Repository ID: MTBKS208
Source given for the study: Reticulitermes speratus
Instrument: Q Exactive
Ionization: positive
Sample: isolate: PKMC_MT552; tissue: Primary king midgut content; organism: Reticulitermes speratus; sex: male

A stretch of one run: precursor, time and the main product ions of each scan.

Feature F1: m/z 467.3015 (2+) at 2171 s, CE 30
73.029   107, 80.055   102, 87.045   138, 89.061   999, 91.590   90, 91.596   85, 102.068   100, 107.072   59, 124.081   65, 133.086   840, 149.118   143, 177.112   295, 199.125   96, 324.357   61

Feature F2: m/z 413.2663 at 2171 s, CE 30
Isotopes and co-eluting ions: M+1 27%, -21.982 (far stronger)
54.074   127, 56.937   146, 58.972   152, 226.967   375, 251.003   711, 269.014   999, 311.062   821, 413.268   191

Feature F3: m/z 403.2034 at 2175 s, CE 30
63.033   50, 127.073   419, 139.073   999, 151.073   141, 166.142   72, 238.762   56

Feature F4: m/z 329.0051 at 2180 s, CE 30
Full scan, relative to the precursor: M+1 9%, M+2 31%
98.985   999, 116.995   26, 159.042   171, 174.993   63, 176.989   56, 184.969   68, 227.017   42

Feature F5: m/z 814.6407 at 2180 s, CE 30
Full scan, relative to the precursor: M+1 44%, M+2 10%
75.082   434, 109.102   910, 148.955   532, 184.074   999, 692.762   668, 798.115   643

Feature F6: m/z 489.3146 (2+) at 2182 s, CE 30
73.029   88, 80.055   104, 87.045   135, 89.060   999, 91.590   120, 91.596   129, 102.068   90, 124.081   89, 133.086   750, 149.118   121, 155.099   124, 177.113   286, 221.139   112, 327.255   111

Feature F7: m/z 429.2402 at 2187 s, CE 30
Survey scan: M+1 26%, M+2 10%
80.014   659, 82.923   589, 90.977   874, 159.086   716, 327.079   999

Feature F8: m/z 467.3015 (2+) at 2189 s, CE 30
73.029   77, 80.055   130, 87.045   144, 89.061   999, 90.064   56, 91.591   113, 102.068   136, 107.071   51, 124.081   88, 133.086   749, 149.117   120, 155.100   69, 177.113   273, 221.139   74

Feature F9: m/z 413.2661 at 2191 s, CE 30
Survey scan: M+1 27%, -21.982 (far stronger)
94.020   168, 183.910   266, 196.108   186, 226.968   394, 251.004   634, 269.014   999, 282.759   226, 311.060   794, 323.984   196, 385.752   223, 413.267   313

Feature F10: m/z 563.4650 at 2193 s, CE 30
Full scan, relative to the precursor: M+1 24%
89.060   795, 133.086   999, 173.870   417, 189.120   451, 563.461   894

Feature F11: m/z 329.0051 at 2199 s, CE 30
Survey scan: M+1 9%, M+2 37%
98.985   999, 159.042   169, 174.993   94, 176.989   35, 184.970   57, 227.017   30

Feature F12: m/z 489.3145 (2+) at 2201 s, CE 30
73.066   81, 87.045   209, 89.061   999, 91.595   149, 102.068   83, 107.071   74, 131.071   58, 133.086   861, 149.118   143, 155.099   58, 177.113   312, 199.126   63, 327.256   71, 798.171   57

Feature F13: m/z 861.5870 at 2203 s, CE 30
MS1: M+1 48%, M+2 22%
76.025   814, 161.081   847, 197.022   962, 334.989   999, 367.822   828, 509.599   850

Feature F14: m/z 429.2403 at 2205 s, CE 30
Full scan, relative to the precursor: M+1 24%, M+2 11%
56.258   260, 56.389   219, 56.589   215, 57.113   217, 74.427   269, 90.977   376, 91.593   999, 102.689   236, 327.081   558, 360.595   401, 393.094   293

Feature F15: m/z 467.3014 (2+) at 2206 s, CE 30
73.029   65, 80.055   79, 87.045   148, 89.061   999, 91.594   70, 102.068   140, 107.071   94, 133.086   855, 134.090   45, 146.094   53, 149.117   123, 155.100   57, 177.113   321, 221.139   76

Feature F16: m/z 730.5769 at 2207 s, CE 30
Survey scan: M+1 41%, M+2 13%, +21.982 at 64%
57.071   470, 69.071   999, 81.070   475, 83.086   873, 95.087   314, 97.102   764, 159.902   278, 193.061   265, 200.905   267, 271.181   285, 337.275   304, 589.557   578, 639.757   325

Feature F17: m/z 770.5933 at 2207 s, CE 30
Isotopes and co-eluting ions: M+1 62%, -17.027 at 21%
57.071   131, 83.086   200, 109.102   288, 140.879   165, 222.111   480, 488.327   266, 503.709   170, 650.042   190, 770.586   999

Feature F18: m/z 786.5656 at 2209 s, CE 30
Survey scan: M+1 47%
123.832   65, 173.222   64, 184.074   999, 280.732   67, 372.005   72, 407.248   84, 488.998   74, 661.246   76, 719.040   88

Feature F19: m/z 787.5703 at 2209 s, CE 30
86.097   56, 125.000   23, 184.074   999

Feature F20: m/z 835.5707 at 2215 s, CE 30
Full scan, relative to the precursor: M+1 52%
128.908   889, 298.933   920, 401.260   999, 567.690   943

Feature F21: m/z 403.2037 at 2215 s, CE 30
58.068   51, 71.973   53, 87.869   50, 117.983   58, 127.073   450, 139.073   999, 151.072   128, 246.044   56

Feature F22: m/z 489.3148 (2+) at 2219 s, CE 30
80.055   62, 87.045   122, 89.061   999, 91.593   179, 102.068   103, 124.081   57, 131.070   64, 133.086   909, 134.090   72, 149.118   110, 177.113   290, 221.141   59, 234.645   56, 327.253   78

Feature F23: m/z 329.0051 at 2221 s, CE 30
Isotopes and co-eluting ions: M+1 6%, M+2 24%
98.985   999, 116.995   25, 159.042   145, 174.992   96, 176.990   37, 184.970   74, 227.017   42

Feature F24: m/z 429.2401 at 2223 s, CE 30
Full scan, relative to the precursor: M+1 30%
63.293   282, 66.468   362, 68.657   393, 91.590   411, 91.595   999, 176.675   360, 229.553   341, 298.438   397, 311.293   667, 415.902   437

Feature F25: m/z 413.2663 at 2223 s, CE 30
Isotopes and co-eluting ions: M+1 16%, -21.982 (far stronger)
60.937   180, 96.080   159, 167.871   236, 226.966   221, 251.003   689, 269.014   999, 311.061   621, 413.266   456

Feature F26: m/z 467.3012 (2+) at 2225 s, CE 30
73.029   110, 80.055   112, 87.045   122, 89.061   999, 91.592   270, 102.068   146, 107.071   61, 124.081   56, 133.086   814, 149.118   193, 155.100   90, 177.112   278, 199.125   55, 210.850   55

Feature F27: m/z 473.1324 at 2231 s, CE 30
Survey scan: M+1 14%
66.070   589, 105.884   581, 156.963   576, 160.107   598, 199.926   684, 296.996   671, 473.128   999

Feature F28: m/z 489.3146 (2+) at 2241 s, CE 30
73.029   129, 80.056   65, 87.045   148, 89.061   999, 91.592   130, 102.068   93, 124.081   68, 131.070   78, 133.086   793, 149.118   99, 177.113   260, 248.272   56, 327.252   54, 358.856   62

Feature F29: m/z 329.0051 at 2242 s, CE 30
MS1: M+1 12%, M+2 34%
98.985   999, 159.042   160, 174.993   105, 176.990   40, 184.970   64, 227.017   24

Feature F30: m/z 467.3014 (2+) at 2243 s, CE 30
73.029   77, 80.056   94, 87.045   147, 89.061   999, 91.595   90, 102.068   93, 124.081   117, 133.086   917, 134.089   65, 149.118   116, 155.099   55, 177.112   274, 199.124   59, 877.372   53

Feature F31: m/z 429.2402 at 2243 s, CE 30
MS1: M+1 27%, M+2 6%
54.029   402, 90.978   607, 116.970   609, 118.143   605, 118.973   513, 224.812   586, 233.061   560, 327.079   999

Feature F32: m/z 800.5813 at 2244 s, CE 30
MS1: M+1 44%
103.852   701, 135.150   790, 225.120   769, 231.182   832, 312.980   717, 356.697   784, 369.054   927, 399.420   999, 498.103   866, 662.219   892

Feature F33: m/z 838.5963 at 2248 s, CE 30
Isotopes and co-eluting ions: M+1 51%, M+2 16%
126.898   811, 168.990   844, 214.801   916, 310.958   999, 624.480   984

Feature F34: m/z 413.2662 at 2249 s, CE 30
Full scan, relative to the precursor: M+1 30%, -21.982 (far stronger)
68.895   166, 186.937   203, 226.966   244, 251.004   720, 266.997   217, 269.015   999, 311.061   797, 336.810   204, 339.938   189, 348.954   198

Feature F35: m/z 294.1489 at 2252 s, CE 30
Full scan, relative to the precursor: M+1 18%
72.938   160, 90.948   402, 96.922   354, 108.959   134, 127.074   153, 130.979   999, 132.995   269, 139.073   327, 148.990   804, 149.024   265, 163.976   177, 165.994   173, 191.037   530, 208.040   157

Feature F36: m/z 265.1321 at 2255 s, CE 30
84.961   999, 87.045   56, 97.008   343, 102.971   228, 127.073   356, 139.055   150, 139.073   299, 145.017   256, 149.024   70, 163.028   630, 181.039   87, 181.102   87, 205.075   360, 223.086   78

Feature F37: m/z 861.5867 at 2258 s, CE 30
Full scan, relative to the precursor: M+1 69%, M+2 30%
97.991   739, 103.011   680, 159.932   742, 489.337   999, 719.898   893

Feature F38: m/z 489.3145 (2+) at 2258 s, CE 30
73.029   79, 87.045   169, 89.061   999, 91.591   74, 102.068   89, 107.071   66, 124.081   82, 133.086   887, 134.090   66, 149.118   159, 175.096   55, 177.113   345, 221.139   92, 287.320   54

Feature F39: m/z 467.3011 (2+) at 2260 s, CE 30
73.029   126, 80.055   71, 87.045   166, 89.061   999, 91.594   82, 102.068   161, 107.071   51, 124.081   85, 133.086   813, 134.089   59, 149.118   158, 174.150   52, 177.113   348, 260.886   53

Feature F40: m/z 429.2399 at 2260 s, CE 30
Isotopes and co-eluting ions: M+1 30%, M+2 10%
82.956   629, 96.943   873, 97.003   691, 162.864   681, 247.164   720, 327.078   999

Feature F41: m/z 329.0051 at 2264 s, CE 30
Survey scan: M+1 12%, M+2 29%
98.985   999, 159.042   164, 174.992   96, 176.990   44, 184.970   63, 227.017   28

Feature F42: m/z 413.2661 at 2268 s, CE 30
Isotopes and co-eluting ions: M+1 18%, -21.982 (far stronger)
69.974   178, 100.009   196, 129.032   197, 226.967   389, 230.928   195, 251.004   842, 269.014   824, 301.143   201, 311.061   999, 389.872   212, 413.269   427

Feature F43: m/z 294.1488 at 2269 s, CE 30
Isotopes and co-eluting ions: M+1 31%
90.948   395, 90.977   125, 96.922   301, 102.948   164, 127.073   163, 130.979   999, 132.995   149, 139.073   252, 145.967   141, 148.990   634, 163.977   179, 165.993   205, 191.036   438, 233.084   120

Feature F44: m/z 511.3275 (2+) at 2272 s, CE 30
73.029   173, 87.045   134, 89.061   893, 91.590   237, 91.596   268, 114.130   109, 133.086   999, 148.295   105, 173.597   119, 177.112   340, 505.955   112, 533.362   146, 627.422   127, 729.310   109

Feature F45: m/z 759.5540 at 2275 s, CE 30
91.058   430, 95.086   223, 147.920   218, 149.045   345, 167.056   446, 184.074   474, 225.045   261, 239.095   399, 299.061   999, 300.062   259, 301.061   265, 359.030   464, 361.030   328, 619.565   310

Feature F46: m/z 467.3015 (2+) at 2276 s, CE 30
73.029   118, 80.055   80, 87.045   161, 89.060   999, 91.594   178, 102.068   83, 124.081   101, 131.070   59, 133.086   888, 149.117   91, 177.113   271, 199.126   111, 221.140   50, 836.995   51

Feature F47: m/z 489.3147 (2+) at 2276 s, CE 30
73.029   96, 80.055   80, 87.045   179, 89.061   999, 91.592   229, 102.069   75, 107.071   97, 124.081   99, 133.086   803, 149.117   110, 175.098   64, 177.112   314, 199.126   64, 221.138   114

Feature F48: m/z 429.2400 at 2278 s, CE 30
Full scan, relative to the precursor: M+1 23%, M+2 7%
51.079   525, 90.977   675, 297.255   694, 327.078   999

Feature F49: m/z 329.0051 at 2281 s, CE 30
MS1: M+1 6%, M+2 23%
98.985   999, 159.042   165, 174.992   89, 176.990   49, 184.969   78, 227.017   44

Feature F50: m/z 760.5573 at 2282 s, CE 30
73.048   375, 91.058   867, 167.056   754, 172.119   406, 184.074   999, 225.042   418, 299.062   831, 301.062   487, 359.029   555, 418.201   504, 419.026   418, 534.488   417, 618.115   635

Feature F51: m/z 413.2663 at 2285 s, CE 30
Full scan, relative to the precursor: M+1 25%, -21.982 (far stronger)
65.960   156, 72.876   155, 79.029   158, 118.854   162, 127.048   155, 182.050   240, 226.967   334, 251.004   671, 269.014   972, 302.712   172, 311.062   999, 346.048   200, 413.268   390

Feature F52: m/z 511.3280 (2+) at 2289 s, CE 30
73.029   145, 80.055   122, 87.044   103, 89.060   999, 90.064   99, 91.592   411, 107.071   96, 124.081   117, 133.086   882, 149.117   97, 177.112   336, 195.734   85, 212.314   85, 326.156   85

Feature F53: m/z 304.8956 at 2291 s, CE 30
69.071   355, 70.074   23, 71.050   25, 111.117   999, 112.121   116, 199.170   58

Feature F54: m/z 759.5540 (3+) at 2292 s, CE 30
167.055   90, 184.073   107, 225.043   127, 239.095   146, 299.062   467, 300.063   143, 301.061   174, 355.069   87, 359.030   215, 360.030   146, 416.041   96, 619.567   999, 759.556   631, 1678.483   85

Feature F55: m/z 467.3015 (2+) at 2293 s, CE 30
73.029   107, 80.055   120, 87.045   152, 89.061   999, 91.594   229, 102.068   120, 124.081   111, 133.086   984, 134.090   72, 146.094   51, 149.118   179, 177.112   369, 178.115   48, 221.140   51

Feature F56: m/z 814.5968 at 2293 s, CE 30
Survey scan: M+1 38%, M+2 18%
184.073   856, 283.243   781, 413.667   858, 594.633   999, 629.514   900

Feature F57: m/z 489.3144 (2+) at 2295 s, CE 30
73.029   152, 87.045   119, 89.060   999, 91.591   138, 91.597   108, 102.068   101, 107.071   75, 124.082   85, 133.086   868, 149.118   72, 155.099   88, 177.113   300, 327.253   75, 895.443   70

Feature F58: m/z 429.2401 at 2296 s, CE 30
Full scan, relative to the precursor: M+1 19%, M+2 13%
52.024   430, 60.962   502, 68.897   511, 74.001   620, 155.160   554, 327.081   999, 340.385   599, 388.770   682

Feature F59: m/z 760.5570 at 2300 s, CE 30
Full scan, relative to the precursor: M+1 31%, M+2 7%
91.058   653, 167.056   604, 184.074   922, 234.814   542, 299.062   999, 300.063   781, 301.060   611, 349.999   471, 359.027   701, 360.031   576, 441.904   646, 533.224   527

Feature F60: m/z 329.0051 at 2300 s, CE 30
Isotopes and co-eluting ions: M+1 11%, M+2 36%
98.985   999, 159.042   158, 174.993   79, 176.990   44, 184.969   64, 227.017   32
